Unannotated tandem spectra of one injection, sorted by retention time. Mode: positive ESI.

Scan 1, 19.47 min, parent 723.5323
57.0707,11
60.0564,100
74.0679,7
89.0602,14
227.2006,27
227.8782,7
255.2325,11
383.1410,6
439.2024,8
495.2644,14

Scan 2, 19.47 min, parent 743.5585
60.0816,6
71.0739,2
86.0970,25
87.1004,3
98.9847,2
125.0000,14
184.0732,100
185.0766,14

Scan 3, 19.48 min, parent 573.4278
54.9795,56
71.0862,100
83.0858,49
95.0863,76
109.1017,55
265.1416,65
463.3259,56
502.9907,57

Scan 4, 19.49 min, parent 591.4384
57.0707,58
69.0706,92
80.0949,68
81.0704,70
89.0604,100
95.0860,94
132.1481,58
166.1590,57
471.6542,63
490.3768,66

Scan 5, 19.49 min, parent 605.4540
69.0708,100
72.9668,41
109.1013,67
136.1372,44
284.8589,46

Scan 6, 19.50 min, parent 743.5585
60.0816,5
71.0737,2
86.0970,27
87.1006,4
104.1075,2
124.9999,16
184.0732,100
185.0769,14
227.8760,3

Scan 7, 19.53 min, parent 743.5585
60.0816,7
71.0734,3
81.0706,4
86.0971,30
87.1006,3
109.1011,2
124.9999,14
184.0732,100
185.0771,15
227.9088,3

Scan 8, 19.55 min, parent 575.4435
69.0706,96
71.0861,100
80.0611,66
81.0712,65
95.0857,70
109.1018,59
350.2489,51

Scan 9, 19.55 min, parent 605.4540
57.0708,84
69.0705,100
152.1994,92
524.0646,84

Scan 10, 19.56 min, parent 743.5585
57.0712,3
60.0818,4
81.0707,7
86.0970,28
87.1004,4
104.1073,4
125.0000,20
184.0733,100
185.0766,14
227.8968,7

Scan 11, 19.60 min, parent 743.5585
60.0816,5
69.0706,5
86.0970,29
104.1074,5
125.0000,13
184.0732,100
185.0769,11
223.8134,5
227.9064,5
647.8518,4

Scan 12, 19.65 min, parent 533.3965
55.0188,100
56.0220,12
57.0708,23
89.0061,54
115.0215,27
143.0160,74
144.0196,18
248.1404,11
263.1639,81
281.1744,13

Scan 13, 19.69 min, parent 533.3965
55.0187,100
56.0221,11
57.0707,17
73.0291,10
89.0061,52
115.0216,30
143.0162,64
144.0194,18
263.1637,64
281.1758,7

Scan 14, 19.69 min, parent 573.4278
67.0552,56
71.0863,78
81.0704,100
83.0864,48
92.8577,43
250.9211,49
474.2590,44
509.6023,51

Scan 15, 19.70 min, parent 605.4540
69.0706,100
87.9497,46
192.9654,51
205.1697,51
335.2736,58

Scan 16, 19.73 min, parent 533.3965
55.0187,100
57.0707,27
71.0867,10
73.0291,14
89.0061,48
115.0215,24
143.0162,75
144.0195,14
263.1635,91
281.1752,13

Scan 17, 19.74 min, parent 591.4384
57.0706,53
69.0709,100
71.0865,49
83.0860,83
95.0862,83
97.1017,86
109.1015,83
123.1174,48
137.1328,45
517.2424,48

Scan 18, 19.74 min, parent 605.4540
57.0708,89
69.0705,88
71.0863,68
83.0861,100
89.0556,57
315.2145,67
333.6622,57
413.3188,73

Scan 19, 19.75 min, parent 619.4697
51.9896,87
73.0291,100
75.0870,77
87.9716,87
134.1781,93
299.9418,96
461.2780,88
471.8110,84
536.1213,93

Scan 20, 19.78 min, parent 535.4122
57.0708,100
82.9967,64
126.8626,65
135.0269,65
136.1810,60
139.9733,63
147.0158,61
243.0147,66
291.0112,66

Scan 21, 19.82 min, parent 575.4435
57.0706,100
70.0966,81
72.9822,71
81.0704,84

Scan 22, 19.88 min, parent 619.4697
69.0709,77
95.0862,100
120.9042,75
141.0300,72
177.7921,73
215.2334,73
251.1246,82
458.0097,78

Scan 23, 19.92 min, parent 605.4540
55.0551,54
57.0708,90
67.0550,56
69.0707,100
71.0863,62
81.0706,61
83.0859,83
95.0858,94
97.1015,65
109.1016,59

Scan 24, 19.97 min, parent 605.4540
55.0551,66
57.0708,86
67.0551,58
69.0706,100
71.0865,57
81.0707,100
83.0864,45
95.0862,76
109.1014,76
544.6984,41

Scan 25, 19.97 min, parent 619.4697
50.9868,78
57.0707,98
69.0708,90
80.8762,100
303.7180,88
471.9181,85

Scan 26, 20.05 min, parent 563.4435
57.0708,100
69.0706,76
71.0863,40
83.0858,44
85.1021,37
95.0861,73
209.1171,64
271.3404,33
534.5353,34

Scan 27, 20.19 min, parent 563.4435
55.0549,59
57.0708,100
69.0707,47
81.0702,53
83.0858,73
85.1018,69
109.8515,51
209.1167,69
374.8567,47
378.1398,48

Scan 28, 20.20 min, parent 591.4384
57.0708,100
69.0707,100
71.0861,45
81.0707,55
83.0861,65
95.0861,86
97.1015,66
109.1016,59
188.7743,38
566.0186,37

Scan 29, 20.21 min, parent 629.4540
62.0561,84
95.8748,100
129.8884,90
301.8654,92
322.2172,96
322.2638,100
421.2225,98
453.3709,94

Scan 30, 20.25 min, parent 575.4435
57.0706,100
58.0774,60
67.0551,82
81.0707,87
158.1470,65
347.3722,67
571.8340,69

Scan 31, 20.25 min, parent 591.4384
55.0549,31
57.0706,41
67.0547,44
69.0706,90
71.0863,63
83.0859,47
85.1018,35
89.0602,40
95.0859,100
109.1015,62

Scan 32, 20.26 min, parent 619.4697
54.0285,45
55.0391,39
55.9826,40
57.0707,49
69.0705,100
95.0863,45
109.1008,40
122.8593,41
226.1796,44
284.2649,77

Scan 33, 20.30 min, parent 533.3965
55.0187,68
57.0707,83
89.0601,40
107.0502,38
143.0165,64
155.1364,34
263.1645,100
288.9425,36
518.2316,53

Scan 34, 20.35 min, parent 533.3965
55.0187,62
57.0709,40
99.0796,37
143.0158,48
197.0436,38
263.1633,100
524.8610,45

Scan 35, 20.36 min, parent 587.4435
57.0709,100
59.8949,92
95.0858,81
109.1015,72
149.9842,70
171.1074,73
239.0680,77
541.5052,82

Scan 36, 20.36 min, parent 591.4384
55.0551,67
57.0706,81
69.0705,68
89.0603,43
95.0857,100
109.1016,48
294.7858,44
535.1450,49
550.5851,60
567.0887,51

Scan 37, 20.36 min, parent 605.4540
55.0552,32
57.0708,90
69.0707,100
71.0862,58
83.0863,64
95.0859,62
97.1014,60
109.1015,84
202.8466,34
237.1106,33

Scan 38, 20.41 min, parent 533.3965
51.0244,53
55.0189,72
57.0708,79
143.0153,92
181.9331,72
263.1636,100
313.2996,64
357.1170,52
377.8900,56
418.8246,63

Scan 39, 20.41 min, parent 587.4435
95.0861,36
133.0371,31
219.0994,100
315.6661,38

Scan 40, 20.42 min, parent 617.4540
57.0706,53
69.0706,72
83.0861,69
85.1019,48
89.0602,44
95.0856,50
215.8972,51
259.1330,100
315.1947,54
364.9143,44

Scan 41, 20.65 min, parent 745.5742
60.0815,5
69.0706,3
81.0703,3
83.0862,2
86.0970,28
95.0861,3
104.1073,2
125.0000,17
184.0732,100
185.0769,8

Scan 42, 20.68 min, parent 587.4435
54.0422,44
95.0857,52
219.1013,100
228.0393,49
329.7046,45

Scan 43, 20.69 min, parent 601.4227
57.0708,100
71.0865,50
81.0705,36
89.0603,46
95.0860,39
109.1115,33
169.9717,32
178.8241,36
198.9444,37
345.3627,39

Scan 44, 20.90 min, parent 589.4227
69.0706,20
71.0864,31
116.9000,18
193.0132,100
204.1516,17
264.9535,21
284.2677,22
319.1545,69
385.9022,20
540.3520,19

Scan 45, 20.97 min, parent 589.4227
57.0706,35
68.0975,21
69.0708,21
193.0134,100
215.0924,22
216.1795,23
221.1155,46
319.1527,73
371.9397,25
542.4756,26

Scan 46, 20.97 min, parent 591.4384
57.0708,100
67.0551,65
69.0705,90
71.0864,79
81.0704,88
83.0863,78
85.1020,80
95.0863,63
109.1020,63
239.9969,51

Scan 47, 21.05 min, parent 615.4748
57.0708,93
89.0601,100
106.1089,60
126.9240,68
149.1478,60

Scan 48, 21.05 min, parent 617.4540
55.0551,76
67.0551,48
69.0708,100
81.0709,64
83.0859,74
95.0861,79
99.1070,43
135.1164,73
233.2921,52
358.7181,52

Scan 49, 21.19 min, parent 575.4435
55.0550,50
57.0708,89
67.0550,98
69.0707,69
71.0863,61
81.0705,93
83.0861,66
95.0859,100
121.1018,49
127.9279,36

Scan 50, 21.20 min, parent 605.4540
57.0707,100
69.0706,85
71.0864,86
83.0859,55
95.0861,42
97.9408,41
109.1014,50
237.1098,54
265.1809,48
517.4606,85

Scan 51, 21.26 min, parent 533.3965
57.0708,100
63.0730,6
87.0659,8
95.0496,9
179.1061,38
263.1634,15
442.8613,6
444.7875,6
468.4833,6
490.0923,7

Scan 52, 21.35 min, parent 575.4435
57.0707,34
69.0708,60
71.0865,54
81.0705,63
83.0865,40
95.0857,100
179.8625,35
215.2668,45

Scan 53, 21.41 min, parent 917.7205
69.0344,82
70.9062,65
86.0964,95
130.0531,79
701.9722,100
853.3137,99

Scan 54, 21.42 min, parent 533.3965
55.0188,21
57.0707,100
69.8846,17
73.0294,18
89.0061,18
89.0606,17
241.9226,18
263.1640,27
389.4325,18
406.7311,18

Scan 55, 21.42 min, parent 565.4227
57.0707,3
61.0769,3
83.0861,2
281.2941,17
282.2787,100
299.3048,4
309.3251,14
310.3100,94
327.3374,4

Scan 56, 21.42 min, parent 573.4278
53.9864,84
57.0343,88
80.8875,85
95.0860,92
160.9291,97
385.8215,100

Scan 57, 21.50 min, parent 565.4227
57.0707,3
281.2948,18
282.2788,100
299.3058,4
309.3264,17
310.3102,100
327.3384,5

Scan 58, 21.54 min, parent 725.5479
69.0707,8
83.0864,6
95.0857,8
163.1260,6
191.0673,11
228.0333,6
339.1922,41
357.2032,100
357.2446,8
725.5438,10

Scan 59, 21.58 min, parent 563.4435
55.0551,44
57.0708,100
69.0706,56
83.0865,57
95.0862,69
97.1018,46
107.0864,38
170.9252,38
195.1000,45
209.1166,40

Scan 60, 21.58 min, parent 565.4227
81.0705,4
95.0859,4
281.2949,17
282.2791,100
299.3047,5
309.3266,15
310.3102,99
327.3352,5
366.3578,4
391.9077,3

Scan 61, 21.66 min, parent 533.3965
57.0708,14
71.0863,8
85.1018,4
107.0495,100
108.0528,44
109.0555,5
149.0598,25
150.0630,16
163.1119,10
164.1149,8

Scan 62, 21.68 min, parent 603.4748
55.0309,41
55.0551,51
67.0551,80
69.0705,79
72.0815,78
81.0705,79
95.0863,100
109.1017,81
246.2954,58

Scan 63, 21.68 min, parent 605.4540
57.0708,100
69.0706,61
74.0972,81
89.0607,31
98.9166,29
116.1000,33
125.0585,30
284.3402,29
344.7648,30
400.9269,30

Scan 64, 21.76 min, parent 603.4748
54.0792,49
67.0553,46
69.0707,100
81.0705,52
95.0860,59
109.1017,70
286.2655,56
293.2462,56
388.4012,47
495.7550,48

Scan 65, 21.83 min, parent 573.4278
57.0709,100
183.8168,79
258.1974,77
265.8917,67
276.2717,79
455.3378,87

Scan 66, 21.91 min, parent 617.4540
86.0970,100
95.0863,45
176.8810,38
308.3499,44

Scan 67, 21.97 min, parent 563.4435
57.0707,100
67.0551,52
69.0705,40
71.0862,43
86.0376,34
95.0861,48
209.1171,98
210.7840,35
258.1519,36
406.0907,38

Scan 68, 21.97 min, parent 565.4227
57.0708,50
71.0865,29
81.0712,27
187.0082,23
282.2785,100
310.3091,97
429.8488,21
437.2802,23

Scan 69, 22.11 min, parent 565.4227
57.0708,54
109.1018,34
282.2785,100
310.3102,58

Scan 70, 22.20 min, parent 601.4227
89.0604,100
95.0861,66
133.0861,81
154.1605,76
196.8594,62
238.3010,65
310.7082,65
325.6607,62

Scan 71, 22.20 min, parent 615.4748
57.0708,59
62.9813,42
79.0126,49
81.0711,50
89.0602,100
247.1285,58
261.7703,54

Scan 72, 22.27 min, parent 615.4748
83.0865,68
84.9118,100
89.0604,77
144.1081,57
159.1600,61
226.8580,60
260.9923,62
534.5288,74

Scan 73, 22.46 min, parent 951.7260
69.0707,70
86.0969,100
95.0861,48
101.0598,51
109.1013,66
276.0747,54
557.5239,56
721.4475,54
804.8406,55

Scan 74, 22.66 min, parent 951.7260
69.0707,100
81.0706,66
90.0918,66
111.1177,48
437.1747,60
722.0340,67

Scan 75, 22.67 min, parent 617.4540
66.0003,39
69.0705,66
72.0442,38
74.0896,37
83.0860,52
86.0970,100
135.9265,38
329.7676,39
462.3438,45

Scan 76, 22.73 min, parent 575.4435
50.0279,42
57.0711,37
69.0706,55
81.0706,100
95.0861,86
112.0171,41
134.9414,43
162.9644,46
410.0095,52
437.8248,50

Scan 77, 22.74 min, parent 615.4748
57.0706,75
89.0602,100
176.1517,55
345.2515,60

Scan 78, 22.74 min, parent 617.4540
69.0709,48
81.0703,60
82.0656,51
86.0971,100
95.0860,63
109.1016,52
147.8189,43
154.0400,49
250.2517,95
531.0659,49

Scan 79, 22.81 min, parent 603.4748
55.0551,55
57.0706,46
69.0705,66
71.0863,52
81.0706,74
93.0703,37
95.0861,100
97.1017,36
109.1015,49
575.9491,35

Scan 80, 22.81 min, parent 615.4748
57.0707,46
69.0705,43
81.0708,38
89.0603,100
95.0858,66
193.0721,35
453.1412,36

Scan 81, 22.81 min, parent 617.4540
69.0709,48
86.0969,100
95.0858,48
217.2140,41
278.9907,48
331.3494,58
474.6917,48

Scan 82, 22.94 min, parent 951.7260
67.0551,55
69.0703,59
81.0700,91
83.0866,58
95.0861,100
97.9967,43
101.0264,47
109.1016,81
141.0473,45

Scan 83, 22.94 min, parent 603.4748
55.0551,81
57.0708,48
67.0551,76
69.0706,80
81.0705,51
83.0860,67
93.0698,42
95.0860,100
97.1017,61
109.1014,46

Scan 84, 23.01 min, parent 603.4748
55.0551,72
57.0707,42
67.0550,72
69.0708,100
79.0551,27
81.0704,80
89.0605,30
93.0700,29
95.0862,79
109.1015,64

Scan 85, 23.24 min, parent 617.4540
55.0554,42
69.0705,83
79.0544,40
82.0624,42
95.0862,100
343.7092,44
427.1742,68
457.8889,51
609.5906,48

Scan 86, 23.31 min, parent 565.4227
54.9828,40
57.0707,94
67.0548,51
69.0707,58
71.0865,44
83.0863,42
95.0858,100
109.1016,42
282.2789,100
310.3102,78

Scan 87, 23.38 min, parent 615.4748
57.0707,62
69.0707,54
71.0859,67
79.0551,57
89.0601,100
90.0633,63
98.9610,57
160.1033,55
467.0936,57
561.9782,70

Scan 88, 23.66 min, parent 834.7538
71.0861,41
81.0705,71
83.0861,63
85.1022,38
91.0578,84
95.0859,100
109.1013,81
184.0737,60
239.0934,49
299.0631,40

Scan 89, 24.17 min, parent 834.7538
69.0707,69
81.0705,66
91.0581,66
95.0860,48
184.0731,100
324.0007,40
498.4661,37
552.8945,39
673.4545,42
783.3421,43

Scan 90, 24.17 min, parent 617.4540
83.0864,74
86.0968,100
253.2727,87
399.1612,87
555.2576,97

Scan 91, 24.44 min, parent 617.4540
71.3312,100
86.0972,8
97.7014,10
97.7075,22
155.4005,6
182.2372,6
261.3683,6
271.8907,7
306.2114,6
382.6024,6

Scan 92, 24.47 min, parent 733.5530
55.0188,7
57.0707,14
71.0863,13
73.0292,5
74.9906,7
85.1018,7
102.9852,45
120.9956,100
121.9984,7
193.0164,7

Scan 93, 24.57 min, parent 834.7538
69.0707,76
81.0704,55
95.0860,46
97.1016,65
109.1015,61
184.0737,100
292.3257,35
519.4192,34
757.8465,36
759.1405,33

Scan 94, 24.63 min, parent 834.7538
69.0707,74
71.0864,36
81.0707,47
83.0862,42
91.0575,78
95.0860,52
184.0725,100
209.8100,35
395.6880,38
699.5815,44

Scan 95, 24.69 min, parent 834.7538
74.9700,27
81.0431,32
83.0860,33
91.0579,58
184.0732,100
428.8100,38

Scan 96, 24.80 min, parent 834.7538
91.0579,59
91.9972,28
92.0869,27
134.0666,29
184.0733,100
196.9302,27
206.9998,30
326.9670,33
543.3049,33
551.8138,37

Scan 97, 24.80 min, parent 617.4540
64.1350,6
71.3284,100
80.7780,5
96.2170,5
97.7020,13
97.7088,19
98.0937,6
316.7104,7

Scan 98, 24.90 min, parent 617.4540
51.0546,88
81.0701,100
120.1108,76
204.2430,83
259.9940,76

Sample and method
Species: Homo sapiens
MS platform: Q Exactive Plus
Material: blood plasma
Extract: MTBE/methanol
Study: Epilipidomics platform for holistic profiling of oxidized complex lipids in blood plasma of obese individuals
